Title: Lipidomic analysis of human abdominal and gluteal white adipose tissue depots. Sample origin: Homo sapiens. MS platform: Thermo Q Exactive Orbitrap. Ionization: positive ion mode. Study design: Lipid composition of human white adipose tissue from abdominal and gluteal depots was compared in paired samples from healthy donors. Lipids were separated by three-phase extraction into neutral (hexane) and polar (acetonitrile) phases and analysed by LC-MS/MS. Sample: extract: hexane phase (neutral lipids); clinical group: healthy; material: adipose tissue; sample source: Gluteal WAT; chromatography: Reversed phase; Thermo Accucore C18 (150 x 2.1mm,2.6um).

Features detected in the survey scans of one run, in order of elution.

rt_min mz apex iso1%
23.01 808.7409 3.6e5 -
23.05 846.8012 8.8e5 23
23.05 844.7415 3.7e5 -
23.05 502.3754 2.7e5 -
23.05 344.2287 1.8e5 -
23.10 848.8100 1.6e6 54
23.10 852.9147 1.1e6 61
23.10 821.7447 1.0e6 -
23.10 845.8003 9.5e5 -
23.10 394.3539 4.5e5 -
23.10 419.2483 3.6e5 -
23.10 523.4739 3.4e5 -
23.14 926.7490 1.3e6 -
23.14 482.4067 6.9e5 -
23.14 942.7375 6.5e5 55
23.14 1153.0144 6.5e5 89
23.14 993.7335 5.9e5 -
23.14 991.7923 5.7e5 56
23.14 924.8565 4.9e5 -
23.14 915.7180 4.6e5 -
23.14 793.7129 2.4e5 -
23.14 617.5529 1.4e5 -
23.19 895.7743 1.4e6 77
23.19 939.7802 9.4e5 50
23.19 891.7879 3.6e5 -
23.19 813.7344 3.1e5 -
23.19 263.2377 2.8e5 -
23.19 489.3996 2.6e5 -
23.23 874.8254 1.2e6 75
23.23 591.5721 6.7e5 32
23.23 889.8070 2.6e5 -
23.23 1114.9956 1.8e5 -
23.27 537.5250 1.6e6 45
23.27 949.8212 7.1e5 66
23.27 646.3817 4.8e5 -
23.27 565.5206 3.1e5 -
23.27 826.7784 1.9e5 -
23.27 460.3647 1.8e5 -
23.32 979.8110 1.3e6 55
23.32 862.7881 6.4e5 -
